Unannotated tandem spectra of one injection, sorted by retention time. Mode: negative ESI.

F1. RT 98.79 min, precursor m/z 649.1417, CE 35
255.0266 / 14 | 268.9637 / 12 | 297.2553 / 31 | 381.1276 / 29 | 395.9184 / 12 | 437.3511 / 21 | 452.3455 / 36 | 466.7285 / 16 | 475.1767 / 17 | 508.2621 / 15 | 519.1973 / 13 | 586.6517 / 43 | 588.0494 / 46 | 589.5258 / 46 | 591.6555 / 39 | 594.5645 / 35 | 595.5199 / 40 | 602.1608 / 40 | 603.6320 / 68 | 605.1995 / 999 | 607.3573 / 28 | 612.0596 / 26 | 612.6960 / 22 | 619.8060 / 14 | 626.7935 / 25 | 630.8635 / 80 | 631.7054 / 160 | 633.6757 / 17

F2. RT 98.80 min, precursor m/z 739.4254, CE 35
241.0726 / 22 | 245.1778 / 39 | 277.2903 / 150 | 278.1509 / 24 | 279.3463 / 62 | 280.3390 / 22 | 395.7006 / 52 | 432.9775 / 73 | 475.3993 / 30 | 513.1003 / 55 | 525.3856 / 31 | 608.5500 / 25 | 630.8818 / 50 | 631.6308 / 44 | 634.9549 / 51 | 635.6467 / 43 | 637.2784 / 25 | 679.4653 / 205 | 680.6417 / 34 | 693.1767 / 999 | 694.9773 / 47 | 698.8937 / 46 | 703.4200 / 30 | 710.2017 / 41 | 711.3861 / 31 | 720.5245 / 43 | 721.4322 / 95 | 723.0686 / 48

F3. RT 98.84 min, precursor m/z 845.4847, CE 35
502.9264 / 11 | 533.0196 / 12 | 535.6155 / 46 | 537.3679 / 40 | 553.5532 / 115 | 589.2480 / 15 | 637.0989 / 25 | 669.3473 / 14 | 681.5274 / 80 | 699.4517 / 999 | 700.1011 / 12 | 781.0552 / 311 | 800.7617 / 20 | 801.9677 / 10 | 824.8970 / 13 | 827.6359 / 53

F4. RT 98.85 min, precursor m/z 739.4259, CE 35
249.1871 / 26 | 279.2679 / 80 | 380.6506 / 23 | 407.1724 / 37 | 409.4737 / 29 | 415.3143 / 31 | 433.3732 / 95 | 479.0186 / 32 | 479.7805 / 26 | 486.0522 / 25 | 533.7794 / 38 | 567.1052 / 20 | 587.0579 / 66 | 601.4630 / 20 | 603.4599 / 24 | 651.8325 / 20 | 655.0499 / 22 | 661.3931 / 27 | 671.3759 / 31 | 675.4235 / 32 | 677.6475 / 30 | 679.2242 / 222 | 693.1116 / 999 | 695.1751 / 84 | 699.8969 / 22 | 719.4040 / 20 | 720.7931 / 118 | 721.6883 / 56

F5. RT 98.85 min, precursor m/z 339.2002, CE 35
170.0439 / 91 | 170.9143 / 10 | 177.0903 / 12 | 183.0212 / 999 | 184.0845 / 218 | 197.1661 / 110 | 198.1900 / 18 | 212.0049 / 21 | 214.8919 / 12 | 225.0727 / 29 | 239.1801 / 34 | 251.1957 / 13 | 254.9990 / 40 | 267.0749 / 11 | 275.3447 / 68 | 279.1654 / 19 | 295.3328 / 177 | 297.2021 / 21 | 321.3255 / 307 | 323.2024 / 22

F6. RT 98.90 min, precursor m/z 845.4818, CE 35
307.2461 / 11 | 340.2337 / 11 | 479.1277 / 11 | 515.3044 / 12 | 535.3967 / 45 | 537.4155 / 72 | 553.4861 / 193 | 563.4218 / 12 | 589.3847 / 29 | 590.9705 / 11 | 681.3638 / 28 | 699.4571 / 999 | 700.0983 / 12 | 747.4474 / 15 | 780.9231 / 481 | 787.8709 / 11 | 825.0313 / 27 | 827.3030 / 15

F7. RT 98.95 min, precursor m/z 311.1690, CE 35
170.0422 / 70 | 182.9987 / 999 | 184.0639 / 167 | 197.0252 / 40 | 198.0118 / 35 | 209.2278 / 17 | 211.1094 / 18 | 212.0687 / 17 | 223.1768 / 36 | 225.1101 / 29 | 226.0719 / 30 | 237.1826 / 11 | 239.1627 / 28 | 240.1042 / 23 | 247.1794 / 45 | 248.2754 / 13 | 251.3086 / 16 | 253.2474 / 25 | 253.9853 / 11 | 266.0491 / 18 | 267.3254 / 143 | 269.0916 / 17 | 283.0887 / 11 | 293.2101 / 242

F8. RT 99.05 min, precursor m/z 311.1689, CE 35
136.9486 / 11 | 169.9310 / 70 | 182.9346 / 999 | 184.0504 / 164 | 197.0345 / 63 | 198.1656 / 43 | 211.1282 / 28 | 212.2210 / 20 | 225.1599 / 43 | 238.9963 / 47 | 240.2349 / 27 | 247.2189 / 85 | 253.0704 / 12 | 265.2823 / 11 | 267.1769 / 136 | 268.1273 / 35 | 269.3024 / 16 | 275.2937 / 19 | 283.3180 / 39 | 290.9377 / 13 | 293.1818 / 233 | 295.0402 / 11

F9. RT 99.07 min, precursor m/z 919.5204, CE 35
413.3397 / 83 | 431.2460 / 71 | 487.4321 / 105 | 505.3733 / 175 | 755.5165 / 52 | 773.4796 / 999 | 875.7473 / 14 | 898.7077 / 13

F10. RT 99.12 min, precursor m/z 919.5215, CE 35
413.2411 / 64 | 431.3558 / 73 | 487.3886 / 124 | 505.3541 / 173 | 755.4155 / 43 | 773.5196 / 999

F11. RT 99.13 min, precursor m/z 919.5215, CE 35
413.2984 / 33 | 414.2592 / 37 | 431.2526 / 53 | 432.2863 / 56 | 487.2640 / 89 | 488.3174 / 95 | 505.4874 / 130 | 506.2910 / 171 | 755.6400 / 34 | 756.5276 / 69 | 773.6301 / 414 | 774.5404 / 999 | 827.3372 / 13 | 901.7435 / 24

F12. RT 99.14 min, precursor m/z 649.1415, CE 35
341.1419 / 14 | 380.0905 / 15 | 413.1754 / 18 | 447.2820 / 19 | 465.2700 / 14 | 469.3104 / 37 | 476.2629 / 17 | 501.3919 / 14 | 519.2924 / 33 | 522.5198 / 16 | 533.3795 / 44 | 547.1247 / 17 | 557.1342 / 34 | 563.3859 / 17 | 565.3799 / 21 | 586.6039 / 30 | 587.7134 / 90 | 589.4651 / 29 | 593.6936 / 82 | 594.4790 / 35 | 603.4322 / 82 | 605.1668 / 999 | 610.8013 / 22 | 613.3270 / 35 | 621.1581 / 34 | 621.8123 / 14 | 630.5547 / 74 | 631.4910 / 82

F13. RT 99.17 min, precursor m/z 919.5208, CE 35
413.3770 / 54 | 431.3497 / 74 | 487.3459 / 93 | 505.3753 / 185 | 755.4588 / 60 | 773.5461 / 999

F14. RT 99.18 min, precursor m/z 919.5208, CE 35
413.3987 / 38 | 414.3762 / 46 | 431.3010 / 65 | 432.4045 / 53 | 487.1970 / 91 | 488.2991 / 113 | 505.3861 / 130 | 506.4333 / 112 | 755.3334 / 13 | 756.4739 / 54 | 773.5692 / 387 | 774.5065 / 999

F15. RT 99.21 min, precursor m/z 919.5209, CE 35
413.2948 / 63 | 414.3329 / 58 | 431.2535 / 66 | 432.3071 / 61 | 487.3860 / 75 | 488.3727 / 81 | 505.3143 / 158 | 506.4325 / 127 | 634.3755 / 11 | 755.9351 / 41 | 756.6677 / 45 | 773.4846 / 482 | 774.4384 / 999

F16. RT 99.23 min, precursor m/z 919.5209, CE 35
413.3267 / 35 | 414.4036 / 39 | 415.3022 / 19 | 431.2191 / 46 | 432.3541 / 35 | 433.3665 / 50 | 487.2822 / 44 | 488.3568 / 90 | 489.3927 / 46 | 505.4204 / 85 | 506.2762 / 135 | 507.3673 / 98 | 756.4097 / 13 | 757.5131 / 44 | 773.6436 / 118 | 774.4687 / 402 | 775.4844 / 999 | 833.7263 / 11 | 877.8088 / 24

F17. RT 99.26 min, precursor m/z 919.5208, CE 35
414.4426 / 20 | 415.2917 / 31 | 431.2777 / 32 | 432.3211 / 52 | 433.3605 / 42 | 487.3936 / 87 | 488.4374 / 55 | 489.4108 / 63 | 505.3365 / 80 | 506.3934 / 131 | 507.3779 / 126 | 755.4775 / 18 | 756.7399 / 51 | 757.6268 / 27 | 773.4573 / 42 | 774.6693 / 616 | 775.6102 / 999

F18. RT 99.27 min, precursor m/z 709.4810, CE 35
279.1982 / 999 | 280.2560 / 287 | 281.3478 / 36 | 447.2120 / 121 | 448.2986 / 51 | 635.5793 / 21 | 649.6375 / 13 | 674.2226 / 13 | 691.6703 / 27 | 692.8033 / 14

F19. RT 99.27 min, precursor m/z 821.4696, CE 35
239.1644 / 110 | 249.2478 / 240 | 289.2938 / 999 | 433.2858 / 113 | 506.9750 / 212 | 525.2839 / 215 | 543.3683 / 95 | 564.4084 / 133 | 620.5646 / 165 | 627.1849 / 120 | 635.7661 / 110 | 648.4445 / 111 | 740.4763 / 107 | 743.3072 / 97 | 749.2685 / 141 | 757.2275 / 566 | 759.9882 / 416 | 761.6181 / 198 | 767.4671 / 299 | 769.6834 / 219 | 775.0217 / 746 | 775.7664 / 115 | 777.5292 / 95 | 782.9604 / 253 | 789.1937 / 96 | 802.9958 / 582 | 803.7988 / 249 | 806.1213 / 121

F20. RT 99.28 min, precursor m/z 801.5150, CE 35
285.3028 / 18 | 313.3385 / 111 | 345.3548 / 23 | 385.3809 / 13 | 413.3262 / 422 | 415.3149 / 25 | 431.4056 / 263 | 433.4822 / 17 | 487.3659 / 999 | 505.2808 / 864 | 507.4614 / 17 | 523.1926 / 10 | 565.3762 / 16 | 665.8154 / 10 | 686.8775 / 12 | 709.4080 / 15 | 727.5171 / 90 | 756.9226 / 33 | 780.9265 / 18 | 783.0811 / 17

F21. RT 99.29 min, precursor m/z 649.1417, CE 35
315.2263 / 20 | 391.2618 / 18 | 398.0273 / 17 | 423.4034 / 14 | 424.0107 / 16 | 435.1393 / 18 | 436.7535 / 19 | 518.1685 / 19 | 519.5629 / 22 | 541.9113 / 15 | 547.4077 / 29 | 550.6266 / 15 | 553.2277 / 18 | 561.7159 / 36 | 564.6560 / 26 | 565.3806 / 19 | 585.3282 / 63 | 587.6782 / 90 | 589.6043 / 51 | 591.2456 / 22 | 594.6105 / 23 | 595.3265 / 17 | 602.5762 / 42 | 603.6612 / 100 | 605.2328 / 999 | 609.3611 / 32 | 631.0726 / 103 | 631.8513 / 65

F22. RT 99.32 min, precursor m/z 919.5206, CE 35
413.3278 / 29 | 414.2498 / 36 | 415.4388 / 17 | 431.3096 / 48 | 432.3326 / 82 | 433.3330 / 29 | 487.3777 / 38 | 488.3218 / 53 | 489.4097 / 60 | 505.3573 / 71 | 506.3580 / 130 | 507.3691 / 106 | 756.4601 / 22 | 757.3950 / 50 | 773.6200 / 95 | 774.6464 / 475 | 775.5378 / 999 | 903.9372 / 16

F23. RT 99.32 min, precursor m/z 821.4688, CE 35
249.2046 / 277 | 271.0664 / 80 | 289.2867 / 999 | 307.1801 / 418 | 317.0532 / 64 | 411.4691 / 104 | 441.2200 / 131 | 472.1255 / 74 | 485.1614 / 51 | 507.1263 / 137 | 525.3962 / 75 | 552.6076 / 61 | 591.5688 / 93 | 619.5582 / 51 | 646.8956 / 175 | 654.5162 / 65 | 677.0817 / 119 | 679.8161 / 101 | 744.8713 / 109 | 753.3125 / 211 | 757.5606 / 305 | 761.5707 / 77 | 763.9406 / 90 | 774.7582 / 383 | 775.4276 / 586 | 776.7464 / 54 | 802.7382 / 219 | 803.5626 / 362

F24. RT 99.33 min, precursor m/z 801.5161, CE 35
237.2403 / 16 | 267.3094 / 30 | 313.3366 / 105 | 345.3397 / 27 | 413.3407 / 510 | 415.4619 / 19 | 431.3949 / 260 | 487.3126 / 912 | 505.3190 / 999 | 505.9352 / 10 | 507.4785 / 13 | 709.5413 / 21 | 723.6133 / 14 | 727.4925 / 69 | 765.8674 / 23 | 784.1519 / 23

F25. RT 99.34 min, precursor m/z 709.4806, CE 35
261.0417 / 12 | 279.2750 / 999 | 280.2694 / 326 | 281.2482 / 31 | 429.3307 / 10 | 447.2327 / 144 | 448.3396 / 48 | 647.4724 / 15 | 649.5328 / 16 | 666.0853 / 21 | 691.0796 / 34 | 691.7585 / 19 | 692.5131 / 39

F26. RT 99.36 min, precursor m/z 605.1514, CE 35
267.9282 / 15 | 269.0759 / 999 | 311.1219 / 72 | 443.1403 / 68 | 455.1520 / 21 | 473.1489 / 311 | 545.2768 / 269 | 561.4446 / 23 | 563.1465 / 607 | 586.6587 / 30 | 587.2637 / 33

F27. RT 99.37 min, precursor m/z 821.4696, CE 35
249.1861 / 150 | 289.2448 / 999 | 307.3663 / 208 | 421.4811 / 58 | 485.5500 / 43 | 499.1025 / 61 | 506.7509 / 42 | 525.3809 / 142 | 591.3743 / 34 | 606.3454 / 31 | 633.8554 / 68 | 677.4579 / 61 | 694.9662 / 65 | 717.6171 / 53 | 731.5311 / 59 | 746.1353 / 34 | 753.3387 / 48 | 757.3323 / 136 | 759.3359 / 36 | 760.5480 / 62 | 761.7358 / 84 | 763.1364 / 52 | 774.7394 / 329 | 775.4037 / 530 | 786.5946 / 64 | 794.5426 / 49 | 802.9716 / 178 | 803.6439 / 163

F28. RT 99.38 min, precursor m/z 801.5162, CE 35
285.3381 / 18 | 313.3896 / 117 | 345.3564 / 39 | 413.3149 / 452 | 431.4175 / 313 | 459.3318 / 17 | 487.3609 / 951 | 505.4442 / 999 | 507.3677 / 24 | 709.4132 / 20 | 727.5251 / 91 | 757.5854 / 13 | 758.5970 / 12 | 783.0275 / 12

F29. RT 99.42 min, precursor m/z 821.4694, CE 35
250.1893 / 152 | 290.0293 / 107 | 298.2202 / 205 | 308.3636 / 246 | 472.2101 / 126 | 508.1459 / 254 | 525.5707 / 234 | 526.4174 / 112 | 582.1539 / 107 | 649.8890 / 117 | 662.3146 / 97 | 675.4957 / 118 | 702.1756 / 108 | 713.9391 / 102 | 734.8232 / 180 | 757.9621 / 999 | 758.6483 / 133 | 759.4653 / 157 | 760.9569 / 442 | 762.4379 / 126 | 763.8481 / 183 | 776.1304 / 917 | 776.8953 / 192 | 778.7963 / 214 | 786.2878 / 372 | 791.4795 / 401 | 803.6131 / 261 | 804.6613 / 459

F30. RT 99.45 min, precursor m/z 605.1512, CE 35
269.0677 / 999 | 311.0967 / 26 | 431.0342 / 10 | 443.0809 / 63 | 455.0867 / 26 | 473.1951 / 337 | 545.2570 / 259 | 563.1631 / 626 | 586.4293 / 10 | 587.3408 / 51

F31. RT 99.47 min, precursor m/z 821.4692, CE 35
249.1911 / 282 | 289.2681 / 472 | 290.3055 / 97 | 451.3378 / 99 | 550.2928 / 97 | 575.6350 / 109 | 617.4772 / 133 | 621.7619 / 102 | 624.5949 / 179 | 643.9722 / 109 | 648.1071 / 151 | 652.2408 / 107 | 685.3742 / 121 | 701.5107 / 94 | 719.8383 / 150 | 726.7559 / 145 | 728.7944 / 97 | 735.8280 / 99 | 753.6666 / 123 | 756.9547 / 83 | 758.1999 / 693 | 764.5641 / 155 | 765.3348 / 89 | 776.0617 / 529 | 781.7519 / 197 | 786.5786 / 999 | 803.8701 / 758 | 805.1759 / 195

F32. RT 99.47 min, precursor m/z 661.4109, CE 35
255.0201 / 67 | 269.2349 / 67 | 297.0345 / 52 | 373.9578 / 41 | 405.3527 / 42 | 415.1701 / 37 | 433.2241 / 45 | 436.4339 / 137 | 477.3375 / 42 | 481.5835 / 85 | 521.2443 / 59 | 539.2064 / 211 | 553.4658 / 110 | 557.2299 / 102 | 563.2921 / 89 | 579.4378 / 117 | 592.5412 / 50 | 595.7632 / 39 | 597.2642 / 429 | 599.9008 / 105 | 603.2587 / 42 | 615.2457 / 999 | 617.4202 / 435 | 618.0778 / 62 | 618.9888 / 42 | 640.7604 / 72 | 643.5079 / 388 | 646.2654 / 89

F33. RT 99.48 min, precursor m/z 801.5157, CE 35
267.3222 / 24 | 314.3278 / 39 | 346.3423 / 18 | 413.4183 / 579 | 414.4535 / 239 | 416.2823 / 21 | 431.2232 / 271 | 432.2443 / 188 | 451.1228 / 21 | 487.3225 / 999 | 488.3768 / 983 | 490.3582 / 29 | 505.2377 / 812 | 506.3541 / 775 | 507.5411 / 19 | 520.2905 / 20 | 551.9526 / 23 | 590.1519 / 23 | 621.9777 / 31 | 634.1827 / 19 | 683.7237 / 26 | 728.3229 / 94 | 742.2412 / 27 | 756.5582 / 22 | 758.6270 / 28 | 783.7862 / 91 | 784.9814 / 20 | 786.9830 / 25

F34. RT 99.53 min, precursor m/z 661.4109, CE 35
233.0784 / 26 | 279.1990 / 30 | 313.2894 / 27 | 355.3588 / 43 | 379.2144 / 28 | 401.1909 / 31 | 405.3339 / 52 | 499.2034 / 20 | 500.4958 / 18 | 521.4009 / 22 | 539.2772 / 121 | 553.3504 / 84 | 557.2839 / 79 | 561.6650 / 18 | 563.3466 / 46 | 579.7094 / 31 | 593.8316 / 27 | 597.2045 / 297 | 599.7217 / 41 | 600.6387 / 27 | 615.2220 / 999 | 616.4186 / 30 | 617.5117 / 273 | 633.3588 / 44 | 641.0692 / 32 | 642.1487 / 65 | 643.6424 / 210 | 645.1481 / 42

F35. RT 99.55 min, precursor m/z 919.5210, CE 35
413.3546 / 67 | 431.3458 / 90 | 487.3214 / 126 | 505.4550 / 214 | 755.5904 / 49 | 773.4222 / 999

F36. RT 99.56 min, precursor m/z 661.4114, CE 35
415.3287 / 36 | 423.4568 / 51 | 467.4222 / 66 | 499.2246 / 40 | 510.0634 / 39 | 521.3984 / 91 | 539.3341 / 187 | 553.5508 / 56 | 554.9633 / 104 | 557.3300 / 86 | 571.3942 / 35 | 575.2402 / 38 | 575.8856 / 44 | 579.3633 / 41 | 587.2778 / 79 | 593.5391 / 34 | 597.2041 / 162 | 599.6793 / 54 | 601.0827 / 60 | 603.4621 / 107 | 605.3519 / 75 | 614.5744 / 92 | 615.2544 / 999 | 617.6499 / 208 | 633.3757 / 63 | 638.9622 / 37 | 643.5408 / 188 | 645.3633 / 36

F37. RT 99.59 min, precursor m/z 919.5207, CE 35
413.4069 / 53 | 431.2860 / 96 | 487.3915 / 113 | 505.2658 / 201 | 755.5096 / 59 | 773.4523 / 999

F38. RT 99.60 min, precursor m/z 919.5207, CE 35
413.3015 / 32 | 414.4064 / 54 | 431.4338 / 56 | 432.3245 / 47 | 487.3257 / 73 | 488.4482 / 55 | 505.3561 / 188 | 506.4644 / 92 | 755.4844 / 23 | 756.4363 / 63 | 773.5689 / 372 | 774.5054 / 999

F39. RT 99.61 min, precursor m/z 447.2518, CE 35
211.1965 / 30 | 279.2151 / 999 | 429.4560 / 11

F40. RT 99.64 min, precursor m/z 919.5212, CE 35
413.3282 / 77 | 431.3275 / 96 | 487.4142 / 106 | 505.3243 / 187 | 755.4901 / 68 | 773.5702 / 999

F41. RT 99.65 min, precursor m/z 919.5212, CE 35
413.4309 / 41 | 414.4359 / 43 | 431.2952 / 86 | 432.3976 / 33 | 487.3052 / 66 | 488.4216 / 59 | 505.4137 / 167 | 506.4335 / 108 | 756.4077 / 55 | 773.4800 / 278 | 774.5425 / 999

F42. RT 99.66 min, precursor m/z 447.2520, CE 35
211.1652 / 25 | 279.2843 / 999

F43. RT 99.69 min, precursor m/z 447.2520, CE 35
211.1517 / 27 | 279.3410 / 999

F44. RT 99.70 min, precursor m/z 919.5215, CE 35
413.2904 / 40 | 414.4218 / 27 | 431.3196 / 77 | 432.3718 / 77 | 487.3367 / 44 | 488.2959 / 63 | 505.2582 / 136 | 506.2692 / 151 | 755.4902 / 14 | 756.5688 / 58 | 773.5578 / 332 | 774.5390 / 999 | 902.2723 / 12

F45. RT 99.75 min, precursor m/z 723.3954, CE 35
209.1779 / 354 | 249.2371 / 653 | 279.2230 / 91 | 341.2874 / 62 | 443.8841 / 103 | 445.0802 / 310 | 461.3451 / 77 | 462.3353 / 141 | 467.0818 / 55 | 481.3055 / 80 | 485.3171 / 168 | 518.7932 / 78 | 563.4682 / 97 | 577.3986 / 136 | 605.3099 / 76 | 618.0555 / 81 | 634.9105 / 104 | 646.8875 / 72 | 663.3645 / 137 | 664.7633 / 85 | 665.6416 / 99 | 676.9520 / 999 | 678.9343 / 141 | 679.7144 / 141 | 687.0170 / 170 | 688.9404 / 71 | 704.7224 / 403 | 705.6078 / 360

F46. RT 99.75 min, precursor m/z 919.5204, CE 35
413.3539 / 48 | 414.4539 / 38 | 432.4697 / 64 | 487.4728 / 53 | 488.0733 / 27 | 488.9313 / 44 | 489.7231 / 17 | 505.4724 / 54 | 506.4230 / 123 | 507.3651 / 141 | 535.0138 / 11 | 667.5808 / 14 | 683.2123 / 13 | 686.6478 / 16 | 728.2237 / 17 | 756.5034 / 51 | 757.5405 / 53 | 773.4744 / 62 | 774.4529 / 405 | 775.5356 / 999 | 804.0679 / 12 | 817.7939 / 11 | 819.4001 / 17 | 849.9260 / 13 | 861.5973 / 16 | 863.4659 / 15 | 885.3062 / 17 | 903.1694 / 35

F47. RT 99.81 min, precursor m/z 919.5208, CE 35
353.2361 / 14 | 413.3230 / 36 | 414.1647 / 29 | 415.4914 / 29 | 431.1950 / 20 | 432.2337 / 54 | 487.4739 / 44 | 488.5109 / 41 | 489.3272 / 74 | 505.5231 / 50 | 506.3911 / 127 | 507.4250 / 44 | 517.7865 / 19 | 648.3778 / 17 | 671.4871 / 12 | 757.4763 / 88 | 773.4914 / 92 | 774.7507 / 506 | 775.4372 / 999 | 804.7303 / 16 | 837.0673 / 13 | 856.9378 / 17 | 861.4676 / 18 | 885.3417 / 11 | 906.2772 / 11

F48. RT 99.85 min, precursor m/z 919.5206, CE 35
413.1959 / 26 | 414.2963 / 17 | 415.4225 / 18 | 431.4058 / 57 | 433.3908 / 46 | 487.3339 / 61 | 488.4969 / 48 | 489.2452 / 43 | 505.0875 / 31 | 506.2028 / 121 | 507.3339 / 98 | 555.3123 / 15 | 595.4905 / 11 | 757.4405 / 76 | 773.3624 / 65 | 774.4792 / 506 | 775.5153 / 999 | 819.1138 / 14 | 876.6769 / 27 | 885.8766 / 13 | 902.7291 / 21 | 905.7415 / 18

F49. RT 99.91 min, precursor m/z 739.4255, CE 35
279.3461 / 19 | 355.2577 / 13 | 413.2891 / 16 | 441.3022 / 18 | 457.1223 / 15 | 459.1967 / 31 | 476.1587 / 13 | 483.1914 / 13 | 541.5869 / 13 | 550.5959 / 19 | 564.2368 / 14 | 587.1072 / 13 | 607.1448 / 22 | 615.5157 / 12 | 621.6741 / 15 | 631.2072 / 17 | 646.6197 / 13 | 673.0693 / 19 | 677.4042 / 19 | 678.8379 / 27 | 679.4774 / 116 | 693.1522 / 999 | 693.8548 / 17 | 699.0633 / 16 | 703.3369 / 14 | 718.8416 / 14 | 720.9277 / 13 | 721.5616 / 38

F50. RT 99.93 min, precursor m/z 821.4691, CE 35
249.2190 / 121 | 263.1140 / 73 | 289.1703 / 555 | 307.1385 / 41 | 369.3716 / 44 | 395.3998 / 43 | 407.2847 / 61 | 492.9177 / 44 | 507.1659 / 242 | 510.3932 / 70 | 525.2833 / 163 | 543.3466 / 222 | 564.3503 / 119 | 567.1667 / 50 | 606.3782 / 75 | 621.9009 / 61 | 649.9662 / 50 | 673.2040 / 86 | 718.8715 / 49 | 753.3858 / 64 | 755.0377 / 63 | 756.9666 / 259 | 775.2553 / 999 | 779.2882 / 46 | 784.6843 / 73 | 787.4970 / 42 | 802.5634 / 182 | 804.1199 / 138

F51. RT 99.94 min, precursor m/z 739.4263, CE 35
223.1648 / 11 | 251.1424 / 13 | 279.2481 / 31 | 280.3010 / 11 | 441.2034 / 21 | 459.4031 / 20 | 633.7089 / 24 | 653.3854 / 11 | 677.9293 / 12 | 679.2570 / 70 | 681.2594 / 13 | 693.2487 / 999 | 695.1132 / 30 | 703.3033 / 12 | 719.2768 / 15 | 720.8289 / 42 | 721.6232 / 14

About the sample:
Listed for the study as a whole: Petroselinum crispum, blank sample
Acquired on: LTQ-FT (Thermo Fisher Scientific)
Sample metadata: treatment: greenhouse grown, 15N labeled; cultivar: Paramount; organism: Petroselinum crispum
Data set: LC-MS analysis of parsley
